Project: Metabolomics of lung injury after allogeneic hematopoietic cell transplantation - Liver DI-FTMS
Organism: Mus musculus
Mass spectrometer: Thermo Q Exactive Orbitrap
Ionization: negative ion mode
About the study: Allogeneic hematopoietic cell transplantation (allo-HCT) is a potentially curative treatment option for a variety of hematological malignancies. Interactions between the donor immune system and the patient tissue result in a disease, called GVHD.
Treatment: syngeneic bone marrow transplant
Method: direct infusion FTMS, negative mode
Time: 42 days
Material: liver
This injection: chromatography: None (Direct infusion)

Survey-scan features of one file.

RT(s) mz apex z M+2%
177 744.530 6.4e4 - -
177 1590.793 6.4e4 - -
182 817.536 1.1e6 - -
182 869.567 2.7e5 - -
182 915.723 2.1e5 - -
182 830.597 9.6e4 - -
182 1422.697 8.0e4 - -
182 1454.702 6.6e4 - -
182 802.558 6.0e4 - -
187 769.550 2.0e5 - -
187 770.536 1.7e5 - -
187 742.540 1.6e5 - -
187 1453.811 1.4e5 - -
187 1141.822 7.7e4 - -
187 1074.827 7.5e4 - -
187 217.085 7.3e4 - -
187 1568.775 7.0e4 - -
187 1508.717 6.4e4 - -
193 1518.799 5.1e5 1 -
193 1486.809 1.7e5 - -
193 1553.805 1.3e5 - -
193 1254.715 7.8e4 - -
193 1534.710 6.6e4 - -
198 1253.823 1.5e5 - -
198 1388.695 6.9e4 - -
204 216.082 8.1e5 - -
204 1072.830 2.2e5 - -
204 743.544 1.0e5 - -
204 1219.821 1.0e5 - -
204 1354.708 9.7e4 - -
204 1490.800 8.4e4 - -
204 1400.714 8.0e4 - -
204 1286.705 7.6e4 - -
204 1441.804 7.1e4 - -
204 1385.807 6.3e4 - -
204 1387.819 6.2e4 - -
209 1324.814 8.5e4 - -
209 1487.696 7.8e4 - -
214 850.583 2.2e5 - -
214 915.723 2.1e5 - -
214 806.580 1.8e5 - -
214 923.760 8.5e4 - -
214 554.303 6.3e4 - -
214 1322.703 6.0e4 - -
220 742.541 1.3e5 - -
220 827.587 1.3e5 - -
220 834.611 9.2e4 - -
220 1587.689 7.9e4 - -
220 629.484 7.2e4 - -
220 1258.822 6.0e4 - -
220 1174.821 5.7e4 - -
225 1390.806 7.6e4 - -
225 201.071 6.3e4 - -
225 1334.722 6.2e4 - -
231 287.142 7.3e4 - -
236 235.171 1.9e5 - -
241 251.166 1.6e5 - -
247 895.737 4.2e5 - -
247 921.329 6.2e4 - -
252 817.537 1.2e6 - -
252 793.537 1.1e6 - -
252 220.179 5.4e5 - -
252 894.734 4.1e5 1 -
252 893.731 3.6e5 1 -
252 915.723 3.2e5 1 -
252 795.552 3.2e5 - -
252 890.711 3.1e5 - -
252 894.724 2.8e5 - -
252 893.739 2.6e5 1 65
252 918.742 2.5e5 - -
252 802.568 2.3e5 - -
252 920.750 2.2e5 - -
252 826.585 2.2e5 1 -
252 804.575 2.1e5 - -
252 902.760 2.0e5 1 88
252 903.764 1.7e5 1 103
252 902.769 1.5e5 - -
252 922.755 1.5e5 1 86
252 920.758 1.4e5 - -
252 923.763 1.3e5 - -
252 830.598 1.2e5 1 51
252 853.595 1.2e5 - -
252 829.595 1.1e5 - -
252 830.580 1.1e5 - -
252 854.598 1.1e5 1 -
252 922.765 1.0e5 1 -
252 802.576 1.0e5 - -
252 908.780 9.8e4 1 -
252 801.554 9.6e4 - -
252 907.785 9.5e4 - -
252 655.490 8.8e4 - -
252 874.585 8.6e4 1 -
252 875.588 8.4e4 - -
252 657.506 8.3e4 - -
252 866.711 8.3e4 - -
252 888.695 8.1e4 - -
252 790.577 7.9e4 - -
252 857.608 7.8e4 - -
252 835.615 7.7e4 - -
252 937.708 7.6e4 - -
252 806.589 7.5e4 - -
252 859.615 7.2e4 - -
252 927.772 7.1e4 - -
252 836.618 7.1e4 - -
252 939.723 6.7e4 - -
252 632.494 6.1e4 - -
252 656.512 5.9e4 - -
252 658.519 5.7e4 - -
257 202.079 9.7e6 - -
257 216.082 1.2e6 - -
257 803.574 2.0e5 - -
257 806.582 1.8e5 1 -
263 250.976 1.5e5 - -
263 582.948 1.1e5 - -
291 473.283 2.3e6 1 3
291 465.305 2.0e6 1 3
291 325.185 6.7e5 1 -
291 265.148 4.1e5 - -
291 790.505 3.0e5 1 49
291 866.508 1.7e5 1 55
291 311.169 1.3e5 - -
291 795.521 1.2e5 - -
291 766.504 1.0e5 1 -
291 291.200 8.9e4 - -
291 188.982 8.7e4 - -
291 747.520 7.3e4 - -
291 898.595 7.3e4 - -
291 798.531 7.1e4 - -
291 1331.827 6.7e4 - -
291 722.515 6.4e4 - -
291 339.200 6.3e4 - -
291 736.521 6.1e4 - -
291 817.523 6.0e4 - -
291 315.210 5.4e4 - -
291 776.556 5.1e4 - -
291 818.508 5.1e4 - -
291 156.090 4.5e4 - -
296 885.552 1.6e6 1 45
296 1570.788 1.5e6 - -
296 816.533 9.4e5 - -
296 1471.797 5.6e5 1 35
296 740.548 4.8e5 1 21
296 767.544 3.9e5 1 33
296 1518.800 3.8e5 1 -
296 1139.826 3.4e5 - -
296 1318.812 3.4e5 1 -
296 1537.789 3.3e5 - -
296 1484.798 2.2e5 1 -
296 1236.804 2.1e5 - -
296 790.541 1.7e5 - -
296 1440.801 1.7e5 - -
296 291.210 1.4e5 - -
296 869.568 1.3e5 - -
296 1171.815 1.2e5 - -
296 794.518 1.2e5 - -
296 740.525 1.1e5 - -
296 1542.719 1.1e5 - -
296 1419.809 1.0e5 - -
296 1141.823 1.0e5 - -
296 771.539 9.6e4 - -
296 834.531 9.5e4 1 -
296 741.520 9.2e4 1 -
296 883.536 8.7e4 1 -
296 317.226 8.4e4 - -
296 1476.727 8.4e4 - -
296 811.534 8.0e4 - -
296 1434.717 8.0e4 - -
296 1576.721 7.9e4 - -
296 389.247 7.8e4 - -
296 772.543 7.7e4 - -
296 1074.827 7.6e4 - -
296 277.185 7.4e4 - -
296 899.599 6.8e4 1 -
296 773.546 6.8e4 - -
296 857.520 6.6e4 1 -
296 829.593 6.5e4 - -
296 1568.776 6.0e4 - -
296 1397.819 5.0e4 - -
296 775.553 4.9e4 - -
296 802.518 4.9e4 - -
296 1403.793 4.6e4 - -
296 856.605 4.6e4 - -
302 1406.799 6.5e5 - -
302 1584.792 2.5e5 - -
302 1442.725 7.8e4 - -
302 1539.801 5.6e4 1 -
302 772.561 5.6e4 - -
302 819.520 5.2e4 - -
302 479.321 4.3e4 - -
307 1337.801 1.8e5 - -
307 849.581 1.6e5 - -
307 1018.830 9.3e4 - -
307 410.222 8.5e4 - -
307 817.504 8.0e4 - -
307 796.525 7.9e4 1 -
307 1500.708 7.7e4 - -
307 1376.733 7.2e4 - -
307 714.509 6.4e4 - -
307 774.550 6.0e4 - -
307 1497.813 5.2e4 - -
307 868.546 5.2e4 - -
307 1174.821 5.0e4 - -
307 799.535 4.2e4 - -
312 319.241 1.5e5 - -
312 851.588 9.1e4 - -
312 792.547 6.6e4 - -
312 771.558 6.4e4 - -
312 791.521 4.3e4 - -
318 1204.814 2.7e6 1 31
318 1470.794 2.2e6 - -
318 1138.822 1.7e6 - -
318 1504.796 1.4e6 1 29
318 1338.810 1.2e6 - -
318 1371.803 5.8e5 - -
318 1405.806 5.6e5 - -
318 1438.804 5.5e5 1 -
318 1571.791 4.5e5 1 31
318 1271.809 4.5e5 - -
318 795.544 4.0e5 - -
318 1418.806 3.7e5 - -
318 1340.807 3.2e5 1 -
318 1438.789 3.0e5 1 -
318 767.526 2.3e5 - -
318 1538.797 1.9e5 1 35
318 1373.800 1.9e5 - -
318 793.515 1.7e5 - -
318 1384.804 1.7e5 - -
318 972.837 1.6e5 - -
318 1386.816 1.5e5 - -
318 769.551 1.2e5 - -
318 1486.810 1.1e5 - -
318 918.740 1.0e5 - -
318 1039.832 9.6e4 - -
318 740.516 9.1e4 - -
318 1439.792 8.9e4 - -
318 897.592 8.7e4 - -
318 1153.829 7.7e4 - -
318 1254.715 7.6e4 - -
318 743.542 6.5e4 - -
318 1334.722 6.5e4 - -
318 828.590 6.3e4 - -
318 628.481 6.3e4 - -
318 793.551 6.1e4 - -
318 1400.714 6.0e4 - -
318 1447.968 5.6e4 - -
318 1231.833 5.6e4 - -
318 1454.701 5.5e4 - -
318 1302.796 4.9e4 - -
318 743.526 4.6e4 - -
318 1358.816 4.3e4 - -
318 1556.792 3.7e4 - -
323 1140.819 5.2e5 - -
323 1538.783 3.4e5 - -
323 1552.802 2.9e5 - -
323 865.504 2.8e5 - -
323 1218.818 2.5e5 - -
323 1407.802 1.9e5 - -
323 1118.824 1.7e5 - -
323 1284.811 1.3e5 - -
323 1453.811 1.2e5 - -
323 1550.790 1.1e5 - -
323 1353.817 9.3e4 - -
323 1585.795 9.2e4 - -
323 921.754 8.8e4 - -
323 1004.827 6.3e4 - -
323 903.771 6.0e4 - -
323 750.546 5.8e4 - -
323 629.484 5.6e4 - -
323 1441.805 5.6e4 - -
323 1522.691 5.4e4 - -
323 1431.821 5.2e4 - -
323 812.537 5.1e4 - -
323 768.520 4.4e4 - -
334 321.238 4.1e4 - -
356 220.179 3.5e5 - -
356 922.755 5.3e4 - -
356 391.263 4.2e4 - -
372 849.578 1.3e5 - -
372 770.554 8.4e4 - -
372 893.739 7.8e4 - -
372 921.751 6.9e4 1 -
372 743.544 4.8e4 - -
372 828.589 4.6e4 - -
372 906.782 4.1e4 - -
372 1510.693 3.7e4 - -
372 683.596 3.4e4 - -
372 1387.819 3.3e4 - -
377 288.979 3.4e4 - -
388 1385.808 4.4e4 - -
393 815.521 3.5e4 - -
393 632.494 3.2e4 - -
399 217.066 3.1e5 - -
399 848.578 1.6e5 - -
399 825.578 1.1e5 - -
399 904.775 4.6e4 - -
399 1073.834 4.4e4 - -
399 953.842 3.9e4 - -
399 1358.816 3.6e4 - -
399 488.942 3.4e4 - -
399 1553.688 3.2e4 - -
409 219.176 2.7e6 - -
409 987.844 3.7e4 - -
409 1454.701 3.5e4 - -
409 1020.843 3.4e4 - -
409 904.340 2.9e4 - -
415 1237.807 3.6e4 - -
415 907.786 3.3e4 - -
415 829.577 3.0e4 - -
426 768.547 1.2e5 - -
426 824.523 3.0e4 - -
436 830.597 3.2e4 - -
442 1566.700 3.3e4 - -
442 1119.827 2.8e4 - -
447 219.176 2.7e6 - -
447 173.442 6.9e4 - -
447 204.085 3.5e4 - -
453 1504.796 1.1e6 - -
453 1339.813 2.2e5 - -
453 868.565 1.4e5 - -
453 769.551 9.9e4 - -
453 918.742 9.1e4 - -
453 921.752 6.4e4 - -
453 852.589 6.1e4 - -
453 902.764 5.7e4 - -
453 1324.915 4.2e4 - -
453 1387.819 4.1e4 - -
453 743.544 4.1e4 - -
453 820.935 4.0e4 - -
453 953.842 4.0e4 - -
453 873.580 3.7e4 - -
453 1302.796 3.4e4 - -
453 1173.812 3.4e4 1 -
453 747.520 3.2e4 - -
458 754.943 3.7e4 - -
463 852.589 4.4e4 - -
463 516.956 3.5e4 - -
469 769.551 9.4e4 - -
469 916.726 8.3e4 - -
469 825.581 8.0e4 - -
469 1310.705 3.6e4 - -
480 896.588 2.9e4 - -
485 1184.816 5.0e4 - -
485 920.929 4.4e4 - -
485 654.949 3.5e4 - -
485 918.837 3.4e4 - -
485 828.588 3.1e4 - -
485 326.188 3.1e4 - -
485 829.572 2.7e4 - -
485 1521.698 2.7e4 - -
490 494.954 3.1e4 - -
501 1352.697 3.5e4 - -
501 776.556 3.5e4 - -
501 824.523 2.9e4 - -
501 1202.919 2.7e4 - -
507 220.179 4.3e5 - -
507 916.726 6.5e4 - -
507 655.490 4.0e4 - -
507 828.589 3.8e4 - -
507 743.526 3.0e4 - -
507 1403.793 2.6e4 - -
512 868.564 1.1e5 - -
512 918.741 7.4e4 - -
512 1284.811 6.6e4 - -
512 904.774 4.2e4 - -
512 903.771 3.7e4 - -
512 852.591 3.7e4 - -
512 848.651 2.9e4 - -
512 865.707 2.9e4 - -
512 907.785 2.7e4 - -
512 321.238 2.6e4 - -
512 1120.916 2.6e4 - -
517 829.594 4.0e4 - -
517 1237.808 3.2e4 - -
528 219.176 2.9e6 - -
528 1447.968 2.2e4 - -
539 1339.813 1.4e5 - -
539 1387.819 2.3e4 - -
544 494.954 3.3e4 - -
544 498.965 2.5e4 - -
550 173.442 6.6e4 - -
550 916.726 4.8e4 - -
550 391.263 2.1e4 - -
571 219.176 3.8e6 - -
571 656.512 2.9e4 - -
571 1476.691 2.6e4 - -
571 987.844 2.5e4 - -
571 1510.693 2.3e4 - -
577 825.580 6.1e4 - -
582 202.080 3.1e4 - -
582 1321.710 2.5e4 - -
588 868.563 1.0e5 - -
593 1339.813 1.2e5 - -
